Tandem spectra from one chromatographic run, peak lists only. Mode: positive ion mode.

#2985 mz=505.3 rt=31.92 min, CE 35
strong (>30%): 211.2 272.4 373.1 423.4
medium (5-30%): 175.2 193.2 273.3 278.2 303.1 343.1 359.3 406.1 422.8 487.3
weak (<5%): 372.3 445.3 459.2

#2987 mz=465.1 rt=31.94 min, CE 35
strong (>30%): 303.1

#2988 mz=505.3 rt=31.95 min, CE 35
strong (>30%): 211.1 373.1 423.3
medium (5-30%): 175.2 193.2 272.4 273.2 275.1 277.2 278.1 303.1 343.3 359.3 406.2 424.5 434.9 445.2 461.2 475.2 487.2 496.0
weak (<5%): 263.1 293.4 331.3 342.6 415.2 441.1 459.2

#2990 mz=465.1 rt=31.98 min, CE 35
strong (>30%): 303.1

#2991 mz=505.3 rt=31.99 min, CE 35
strong (>30%): 211.2 359.2 373.0 423.3 487.2
medium (5-30%): 175.2 193.2 234.1 263.1 272.3 275.0 278.2 293.3 317.0 325.2 343.1 406.1 414.9 434.8 441.0 445.3 457.2 459.1 461.3 475.2 481.3 488.3 496.2

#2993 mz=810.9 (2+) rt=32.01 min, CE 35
strong (>30%): 679.9 736.6
medium (5-30%): 666.1 680.5 722.6 727.7 737.4 788.1 793.2 1065.5 1164.5 1165.6 1221.5
weak (<5%): 794.1 801.6 994.5 1066.5 1222.5

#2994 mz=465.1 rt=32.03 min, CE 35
strong (>30%): 303.1

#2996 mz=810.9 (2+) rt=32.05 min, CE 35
strong (>30%): 680.1 736.6
medium (5-30%): 666.1 681.0 722.6 727.7 737.5 787.8 788.5 793.5 1065.4 1164.5 1165.5 1221.6
weak (<5%): 801.7 994.5 1066.5 1222.6

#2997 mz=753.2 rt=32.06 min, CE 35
strong (>30%): 439.1 591.1
medium (5-30%): 287.1 301.1 421.1 451.1 583.1
weak (<5%): 259.1 283.1 573.1 596.3 613.2

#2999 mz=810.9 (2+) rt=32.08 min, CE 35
strong (>30%): 680.0 736.6
medium (5-30%): 666.1 722.6 727.8 737.5 788.1 793.1 1065.5 1164.5 1165.6 1221.6
weak (<5%): 681.0 794.0 801.6 994.5 1066.5 1222.6

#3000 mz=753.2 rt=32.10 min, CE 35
strong (>30%): 439.2 591.0
medium (5-30%): 287.1 301.2 421.1 451.1 583.2
weak (<5%): 283.2 411.2 573.1 596.3 601.1 613.3

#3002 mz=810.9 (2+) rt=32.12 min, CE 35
strong (>30%): 680.1 736.6
medium (5-30%): 666.1 681.0 722.4 723.1 727.6 737.4 788.1 793.6 994.4 1065.4 1164.5 1165.6 1221.6 1222.5
weak (<5%): 789.0 801.7 1066.5

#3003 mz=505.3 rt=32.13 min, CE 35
strong (>30%): 343.2 359.2 375.3 487.2
medium (5-30%): 211.2 317.2 325.3 341.1 351.2 357.2 373.1 374.2 388.2 423.2 424.2 427.1 432.2 434.9 441.2 445.3 449.4 459.2 461.2 467.0 469.1 475.2 490.2 495.8

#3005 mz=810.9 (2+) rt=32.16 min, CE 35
strong (>30%): 679.9 680.5 736.4 737.0 788.1
medium (5-30%): 666.1 722.4 723.1 727.8 792.8 793.6 801.7 994.5 1065.5 1066.5 1164.5 1165.5 1221.6 1222.6
weak (<5%): 308.2 538.4 789.0

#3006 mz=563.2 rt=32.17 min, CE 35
strong (>30%): 278.2 406.1 423.2
medium (5-30%): 291.2 431.3
weak (<5%): 232.2 274.1

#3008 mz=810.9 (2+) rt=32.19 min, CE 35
strong (>30%): 680.0 736.6
medium (5-30%): 665.8 666.6 680.9 722.6 737.4 787.9 788.5 793.6 1065.4 1164.5 1165.6 1221.5
weak (<5%): 308.3 727.7 801.8 994.5 1066.5 1222.6

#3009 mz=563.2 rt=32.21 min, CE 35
strong (>30%): 278.1 406.2 423.1
medium (5-30%): 291.2 431.1
weak (<5%): 274.1 378.2

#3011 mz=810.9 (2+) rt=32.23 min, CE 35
strong (>30%): 679.9 680.5 736.4 737.0 788.1
medium (5-30%): 666.1 722.7 727.7 793.2 794.0 801.7 994.5 1065.5 1066.5 1164.5 1165.6 1221.6 1222.6
weak (<5%): 308.2 995.5 1166.6

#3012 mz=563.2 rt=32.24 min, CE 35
strong (>30%): 278.1 406.1 423.2
medium (5-30%): 291.1 431.2
weak (<5%): 232.3 250.2 274.2 378.1

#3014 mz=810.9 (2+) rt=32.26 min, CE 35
strong (>30%): 679.8 736.6
medium (5-30%): 666.1 680.5 722.5 723.1 737.4 788.1 793.1 1065.5 1164.5 1165.6 1221.6
weak (<5%): 728.1 994.4 1066.5 1222.6

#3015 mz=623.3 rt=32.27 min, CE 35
strong (>30%): 338.1 411.3 417.4 466.2 483.3 605.3
medium (5-30%): 194.9 258.2 275.1 379.2 393.4 415.3 418.3 426.0 461.3 553.0 577.4 579.2 581.6 591.3 592.9 595.4
weak (<5%): 489.9 544.4 561.1 575.2 590.1 600.8

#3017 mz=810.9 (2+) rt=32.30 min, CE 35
strong (>30%): 679.8 680.5 736.4 737.0 788.1
medium (5-30%): 666.0 722.4 723.0 727.7 793.6 801.7 994.4 1065.5 1164.5 1165.6 1221.6 1222.6
weak (<5%): 308.2 671.2 792.7 1066.5 1166.5

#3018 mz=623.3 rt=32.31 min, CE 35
strong (>30%): 338.2 411.3 417.4 466.2 483.3
medium (5-30%): 195.2 258.1 275.2 379.3 415.2 461.2 563.2 573.4 579.3 591.3 605.4
weak (<5%): 393.2 408.4 425.7 443.3 538.3 550.4 553.3 577.1 593.1 604.7 608.4 613.8

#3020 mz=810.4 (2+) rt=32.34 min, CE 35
strong (>30%): 679.8 736.6
medium (5-30%): 665.9 666.6 680.5 722.6 727.8 737.4 788.1 793.4 1065.5 1164.5 1165.6 1221.6
weak (<5%): 439.1 801.7 994.4 1066.5 1222.6

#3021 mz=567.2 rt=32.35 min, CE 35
strong (>30%): 387.1 405.3 421.3 427.3 485.7 505.3 507.2 518.3 521.3 523.3 535.0 539.2 549.4 552.3
medium (5-30%): 319.5 425.2 431.2 436.3 445.2 465.1 497.1 519.2 524.8 531.2 538.5 542.9 557.7 558.4

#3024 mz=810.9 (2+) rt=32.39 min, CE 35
strong (>30%): 679.8 680.5 736.4 737.0
medium (5-30%): 665.9 666.5 722.4 723.0 727.7 788.1 792.8 793.6 801.7 994.4 1065.5 1066.5 1164.5 1165.6 1221.5 1222.6
weak (<5%): 308.2 439.1 789.0 995.5

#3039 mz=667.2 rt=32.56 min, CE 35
strong (>30%): 287.1 535.0
medium (5-30%): 329.2 517.1
weak (<5%): 415.2 419.1 623.3 649.1

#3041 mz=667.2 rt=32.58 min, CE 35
strong (>30%): 287.1 535.0
medium (5-30%): 517.1
weak (<5%): 329.1 415.2 419.2 510.2 623.3 649.3

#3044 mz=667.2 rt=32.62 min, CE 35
strong (>30%): 287.1 535.0
medium (5-30%): 329.1 415.1 510.3 517.1 623.2 649.2
weak (<5%): 275.2 527.2

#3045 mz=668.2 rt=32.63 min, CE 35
strong (>30%): 275.0 287.1 288.1 415.2 416.2 510.2 511.3 528.3 536.1 623.5 624.3 649.7 650.3
medium (5-30%): 258.2 259.2 276.2 365.3 383.3 420.3 475.1 483.9 493.1 505.6 506.4 518.2 527.4 535.2 635.3

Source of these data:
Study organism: Eucommia ulmoides
Instrument: LTQ-FT (Thermo Fisher Scientific)
Sample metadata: tissue: leaf; organism: Eucommia ulmoides; isolate: KDRI2022_SE33_EU0001
Study: Eucommia ulmoides leaf metabolite analysis
